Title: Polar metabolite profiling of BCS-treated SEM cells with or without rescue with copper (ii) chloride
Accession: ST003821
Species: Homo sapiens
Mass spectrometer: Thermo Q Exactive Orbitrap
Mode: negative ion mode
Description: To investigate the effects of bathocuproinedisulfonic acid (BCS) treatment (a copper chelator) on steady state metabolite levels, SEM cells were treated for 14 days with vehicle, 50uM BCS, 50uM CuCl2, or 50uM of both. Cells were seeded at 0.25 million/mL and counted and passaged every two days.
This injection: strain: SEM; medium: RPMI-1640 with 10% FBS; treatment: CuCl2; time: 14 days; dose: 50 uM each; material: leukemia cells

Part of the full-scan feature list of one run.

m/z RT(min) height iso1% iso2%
205.974 5.80 4.8e6 - -
188.984 5.80 3.1e6 - -
154.996 5.80 3.1e6 - -
120.999 5.80 2.6e6 - -
255.979 5.80 2.3e6 - -
140.990 5.80 2.2e6 - -
394.764 5.82 5.2e6 - -
212.018 5.82 3.1e6 - -
139.985 5.85 3.8e6 - -
398.800 5.85 2.2e6 - -
394.740 5.87 2.8e6 - -
257.863 5.87 2.3e6 - -
110.991 5.87 5.9e7 - -
272.002 5.87 3.2e6 - -
75.009 5.90 4.1e6 - -
89.024 5.92 2.4e7 - -
181.992 5.95 2.1e7 10 -
380.986 5.95 5.0e6 15 -
138.002 5.97 1.5e7 9 5
167.005 5.97 6.8e6 - -
183.000 5.97 3.0e6 - -
123.015 5.97 2.4e6 - -
426.938 5.99 3.5e6 - -
94.981 5.99 3.4e6 - -
123.999 5.99 3.0e6 - -
367.007 6.02 5.9e6 - -
130.087 6.07 6.3e6 - -
137.105 6.09 5.3e6 - -
394.992 6.16 2.9e6 - -
812.924 6.26 2.4e6 - -
758.971 6.41 2.1e7 35 -
351.012 6.41 1.0e7 - -
187.042 6.41 3.4e6 - -
255.233 6.41 2.3e6 - -
760.970 6.48 3.9e6 - -
362.993 6.83 9.0e7 15 -
269.039 6.85 3.2e6 - -
726.997 6.90 2.5e7 34 -
245.015 6.90 6.7e6 11 -
277.009 6.90 3.3e6 - -
217.020 6.93 3.9e6 - -
275.013 6.95 7.6e7 12 -
111.009 6.95 2.2e6 - -
537.009 7.02 1.8e7 - -
538.012 7.08 4.5e6 - -
728.995 7.12 7.7e6 30 37
129.019 7.12 5.2e6 6 -
89.024 7.12 4.6e6 4 -
364.991 7.15 2.6e8 16 8
128.035 7.15 3.2e7 5 -
111.009 7.15 8.9e6 6 -
119.035 7.15 7.3e6 3 -
321.001 7.15 6.7e6 12 11
120.999 7.15 5.0e6 - -
146.046 7.15 3.9e6 6 -
261.062 7.15 3.3e6 11 -
165.996 7.15 3.2e6 - -
159.011 7.15 2.6e6 - -
203.037 7.15 2.5e6 - -
317.052 7.17 2.2e6 18 35
173.009 7.17 1.3e8 7 1
147.030 7.17 2.9e7 5 1
75.009 7.17 9.5e6 - -
87.009 7.17 9.0e6 4 -
123.999 7.17 3.7e6 7 -
293.051 7.17 2.2e6 11 -
274.000 7.19 1.3e7 13 9
223.025 7.19 3.4e6 14 -
483.078 7.19 3.4e6 22 5
197.046 7.20 1.5e7 10 -
241.035 7.20 1.3e7 12 2
161.009 7.20 7.5e6 5 -
335.062 7.20 4.6e6 16 -
179.035 7.20 4.6e6 11 -
230.010 7.20 3.7e6 14 12
99.009 7.20 2.9e6 - -
191.020 7.20 2.8e6 - -
101.024 7.20 2.4e6 - -
233.030 7.20 2.4e6 12 -
263.041 7.20 2.3e6 12 -
122.085 7.22 2.3e6 - -
593.960 7.25 3.5e6 29 19
335.017 7.30 3.6e7 16 1
305.052 7.30 6.0e6 11 2
114.056 7.32 7.4e6 6 -
242.028 7.32 2.6e6 - -
333.019 7.34 1.0e7 14 -
289.029 7.34 5.0e6 13 5
105.019 7.34 2.7e7 - -
119.035 7.37 4.7e6 - -
337.012 7.37 3.3e6 - -
167.005 7.39 8.6e6 8 5
105.019 7.42 4.4e7 4 1
91.022 7.42 3.4e6 - -
219.032 7.44 2.8e7 7 -
233.048 7.44 8.5e6 8 1
218.036 7.44 7.5e6 - -
119.035 7.44 6.3e6 5 -
123.015 7.44 3.1e6 7 5
127.004 7.52 2.0e7 6 1
170.994 7.52 1.5e7 7 1
124.988 7.52 3.7e6 6 -
190.094 7.59 5.6e6 - -
180.067 7.59 2.7e6 12 -
135.030 7.71 4.8e6 - -
364.991 7.74 8.1e6 16 -
75.009 7.76 7.2e6 - -
96.970 7.94 2.9e6 - -
130.015 7.94 2.4e6 4 -
133.014 7.99 4.6e6 - -
273.062 8.01 2.8e6 10 -
335.043 8.03 5.5e7 11 -
334.047 8.03 1.3e7 - -
98.967 8.04 2.5e6 - -
327.057 8.06 8.5e6 10 -
337.059 8.08 5.7e7 12 3
163.025 8.09 1.5e8 6 1
103.004 8.09 3.3e7 3 1
336.062 8.09 1.4e7 - -
328.014 8.09 3.2e6 13 3
329.073 8.11 1.0e7 10 3
339.074 8.14 6.3e7 11 3
338.078 8.14 1.6e7 - -
331.088 8.15 5.2e6 15 4
165.040 8.16 6.4e8 6 1
309.063 8.16 1.0e8 10 3
308.067 8.16 2.6e7 - -
147.030 8.16 3.2e6 - -
313.023 8.16 2.2e6 - -
135.030 8.18 5.8e8 5 1
75.009 8.18 8.4e6 - -
117.019 8.18 2.3e6 - -
96.970 8.21 1.0e7 - -
271.067 8.21 5.4e6 11 -
301.078 8.21 2.3e6 15 -
245.043 8.23 5.0e6 7 -
135.034 8.23 3.5e6 - -
134.989 8.23 2.2e6 - -
279.053 8.26 1.9e8 9 2
278.057 8.26 4.9e7 - -
306.052 8.26 1.2e7 - -
129.019 8.26 3.7e6 - -
380.986 8.26 3.1e6 14 9
299.062 8.26 2.6e6 - -
307.048 8.28 4.5e7 10 -
101.024 8.28 3.4e6 - -
277.037 8.28 2.4e6 - -
197.987 8.31 1.5e7 - -
320.998 8.31 9.7e6 8 8
98.967 8.31 5.4e6 - -
269.014 8.31 2.6e6 6 -
89.024 8.31 2.3e6 - -
235.046 8.31 2.2e6 12 -
293.051 8.33 6.2e6 14 -
190.036 8.33 2.8e7 6 -
133.014 8.33 6.8e6 5 -
239.004 8.33 3.8e6 - -
279.071 8.33 3.3e6 14 -
88.004 8.33 3.0e6 - -
88.040 8.33 2.4e6 - -
129.019 8.36 5.0e7 5 1
191.020 8.36 3.4e7 7 2
96.970 8.36 1.2e7 - -
145.014 8.36 4.3e6 - -
85.029 8.36 3.5e6 - -
219.051 8.36 3.0e6 - -
335.043 8.37 2.4e7 11 2
383.047 8.37 5.1e6 15 4
355.052 8.37 2.6e6 11 -
363.038 8.38 1.2e7 11 -
365.054 8.38 8.8e6 11 4
334.046 8.38 6.0e6 - -
391.033 8.38 4.7e6 16 -
161.009 8.38 4.1e6 - -
87.009 8.38 3.1e6 - -
362.041 8.38 3.1e6 - -
364.057 8.38 2.2e6 - -
91.022 8.50 3.1e6 - -
231.051 8.50 2.8e6 9 -
115.004 8.55 3.5e6 - -
237.062 8.58 2.5e6 9 -
309.064 8.60 5.2e6 11 3
337.059 8.60 4.7e6 11 -
369.085 8.65 3.0e6 12 4
195.051 8.68 1.2e7 6 -
339.074 8.70 2.9e8 11 2
338.078 8.70 7.1e7 - -
331.089 8.70 1.3e7 12 3
75.009 8.70 8.1e6 - -
129.019 8.70 7.7e6 5 -
353.071 8.70 5.7e6 12 3
373.045 8.70 3.9e6 14 -
355.034 8.70 2.5e6 - -
165.040 8.73 8.2e8 6 1
130.051 8.75 4.0e6 - -
318.096 8.84 2.2e6 - -
168.012 8.85 4.6e6 - -
171.006 8.85 3.4e6 - -
245.030 8.92 3.3e6 11 4
365.054 8.92 2.8e6 12 -
425.094 8.92 2.3e6 21 -
94.981 8.92 8.8e6 - -
259.046 8.95 9.1e6 11 2
124.007 9.02 2.4e7 2 4
163.025 9.12 8.4e6 6 18
145.062 9.15 3.0e7 6 1
127.051 9.15 2.2e6 6 -
662.104 9.22 2.7e6 28 -
323.062 9.24 5.3e6 - -
131.046 9.32 8.3e6 4 -
161.046 9.37 3.1e6 6 -
188.057 9.44 3.2e6 9 -
182.010 9.52 4.7e6 - -
229.977 9.54 3.8e6 9 -
315.082 9.57 4.8e6 11 2
331.072 9.57 3.4e6 11 4
146.046 9.59 2.1e8 6 1
128.035 9.59 2.7e7 6 1
152.060 9.59 4.6e6 - -
129.019 9.59 3.1e6 - -
102.056 9.59 2.5e6 4 -
214.049 9.62 5.2e6 9 -
247.046 9.66 2.6e6 12 1
96.970 9.69 1.0e7 - -
160.025 9.69 3.6e6 - -
182.059 9.74 1.2e7 6 -
244.059 9.74 9.3e6 7 -
174.041 9.76 2.6e7 7 1
132.030 9.81 4.0e6 5 -
137.041 9.81 3.6e6 - -
75.009 9.89 7.6e6 - -
277.944 9.91 6.6e6 7 8
503.055 9.96 6.7e7 20 9
153.997 9.96 3.1e7 6 5
304.061 9.96 2.6e7 10 4
171.006 9.96 8.8e6 3 -
506.058 9.96 7.9e6 15 8
307.065 9.96 2.5e6 8 -
87.009 10.06 9.4e6 4 -
91.022 10.06 3.8e6 - -
111.009 10.08 4.2e6 - -
408.047 10.10 3.8e6 - -
191.020 10.11 4.7e7 8 5
401.058 10.11 1.2e7 15 4
419.068 10.11 8.2e6 15 4
383.047 10.11 7.7e6 15 4
99.009 10.11 2.4e6 - -
409.043 10.13 1.5e7 14 -
391.033 10.13 5.4e6 15 4
129.019 10.13 2.8e7 6 -
209.030 10.13 1.7e7 7 2
427.054 10.13 1.3e7 15 -
426.057 10.13 3.3e6 - -
147.030 10.16 4.3e7 6 1
111.009 10.16 4.2e6 7 -
85.029 10.16 2.4e6 - -
75.009 10.18 6.1e6 - -
117.019 10.18 3.8e6 6 -
426.022 10.18 3.1e6 14 3
606.075 10.26 1.2e7 21 5
94.981 10.31 9.2e6 - -
87.009 10.31 5.2e6 - -
91.022 10.38 3.6e6 - -
245.971 10.41 2.2e7 - -
75.009 10.41 6.4e6 - -
145.014 10.43 1.4e7 5 1
101.024 10.43 4.8e6 4 -
128.035 10.61 3.5e6 5 -
103.004 10.61 3.1e6 - -
333.060 10.63 2.5e6 9 -
365.054 10.68 3.2e6 15 2
179.056 10.68 2.6e7 7 1
105.019 10.68 1.1e7 3 -
163.025 10.71 4.4e6 5 -
321.064 10.71 2.6e6 10 -
319.012 10.73 2.6e6 10 -
133.014 10.76 9.1e7 4 1
115.004 10.76 6.5e6 4 -
275.022 10.76 3.6e6 8 2
75.009 10.86 5.1e6 - -
247.046 10.93 4.5e6 10 2
229.035 10.93 3.4e6 11 -
217.035 10.93 2.3e6 9 -
75.009 10.96 5.6e6 - -
393.012 10.98 3.9e6 11 3
423.023 11.03 6.2e7 14 3
207.015 11.03 2.5e7 7 2
422.027 11.03 1.5e7 - -
136.033 11.03 4.2e6 - -
135.030 11.06 9.3e7 0 1
91.022 11.08 3.2e6 3 -
75.009 11.11 6.0e6 - -
565.049 11.13 7.1e6 17 5
261.948 11.15 5.3e6 7 -
505.988 11.16 2.3e7 11 3
527.957 11.18 7.6e6 22 15
263.475 11.18 4.3e6 26 -
118.999 11.49 1.7e7 3 1
201.004 11.49 2.4e6 7 -
149.009 11.51 6.9e6 4 1
245.030 11.51 5.5e6 9 2
88.988 11.69 2.5e6 - -
88.988 11.81 6.0e7 3 -
91.022 11.81 3.4e6 - -
220.940 11.84 8.4e6 4 4
75.009 11.84 4.8e6 - -
148.955 11.84 2.6e6 - -
88.988 11.86 7.2e7 2 1
210.972 11.86 7.7e6 1 3
298.917 11.86 5.5e6 - -
288.950 11.91 8.1e6 - -
91.022 11.94 3.1e6 - -
96.960 12.09 2.8e6 - -
482.961 12.16 5.6e6 - -
191.020 12.24 5.2e7 7 1
173.009 12.24 3.4e6 7 -
111.009 12.24 3.1e6 7 -
91.022 12.29 3.2e6 - -
91.022 12.37 4.6e6 - -
458.903 12.44 2.3e6 - -
91.022 12.45 3.7e6 - -
152.989 12.45 2.4e6 - -
197.987 12.47 2.6e8 7 5
153.997 12.47 6.1e7 7 5
123.999 12.47 9.6e6 7 5
75.009 12.47 4.8e6 - -
106.996 12.50 3.3e6 12 9
75.009 12.62 4.3e6 - -
91.022 12.65 3.6e6 - -
94.981 12.67 7.0e6 - -
94.981 12.85 7.1e6 - -
252.981 12.90 2.6e6 - -
320.063 13.92 3.0e7 12 2
302.052 13.92 1.3e7 13 2
240.051 13.92 2.5e6 11 2
91.022 13.99 3.6e6 - -
94.981 14.25 6.6e6 - -
194.906 14.37 4.9e6 - -
116.929 14.42 2.3e6 - -
173.105 14.50 4.7e6 6 -
172.958 14.52 3.8e6 - -
183.113 14.55 2.2e6 - -
75.009 14.65 3.1e6 - -
94.981 14.88 6.2e6 - -
75.009 15.05 2.9e6 - -
94.981 15.18 6.7e6 - -
91.022 15.33 3.3e6 - -
94.981 15.38 6.1e6 - -
410.961 15.54 6.2e6 - -
91.022 15.59 3.2e6 - -
94.981 15.71 6.2e6 - -
94.981 16.25 6.4e6 - -
94.981 16.50 5.9e6 - -
91.022 16.71 3.3e6 - -
172.958 16.88 3.0e6 - -
91.022 17.04 3.0e6 - -
94.981 17.22 5.9e6 - -
94.981 17.50 5.7e6 - -
94.981 17.70 5.7e6 - -
100.986 18.24 5.5e6 - -
94.981 18.34 5.9e6 - -
100.986 18.39 1.7e7 - -
91.022 18.39 3.1e6 - -
144.975 18.46 3.8e6 - -
100.985 18.48 2.0e7 - -
188.939 18.51 3.9e7 3 -
206.950 18.51 2.0e7 - -
140.978 18.51 1.9e7 1 -
246.942 18.51 2.2e6 - -
162.960 18.53 1.2e8 1 -
228.932 18.53 1.2e8 3 -
334.896 18.53 7.3e7 4 2
294.904 18.53 5.4e7 - -
268.924 18.53 3.0e7 3 2
347.886 18.53 2.5e7 6 -
367.882 18.53 2.2e7 6 -
506.832 18.53 1.9e7 6 3
612.800 18.53 1.8e7 9 3
166.957 18.53 1.1e7 - -
546.824 18.53 1.0e7 7 -
718.764 18.53 7.6e6 13 4
665.781 18.53 5.3e6 9 -
930.694 18.53 5.1e6 - -
685.779 18.53 4.6e6 - -
738.760 18.53 3.6e6 - -
771.748 18.53 3.4e6 - -
314.900 18.53 2.9e6 - -
791.744 18.53 2.5e6 - -
348.388 18.53 2.5e6 63 -
270.942 18.53 2.4e6 - -
400.868 18.55 7.7e7 5 -
440.861 18.55 3.1e7 6 3
559.816 18.55 5.0e6 8 -
632.795 18.55 3.7e6 13 -
824.730 18.56 1.2e7 9 5
204.971 18.56 3.0e6 - -
312.914 18.58 1.7e7 - -
96.988 18.58 3.7e6 - -
202.953 18.58 2.7e6 - -
122.968 18.61 3.4e7 - -
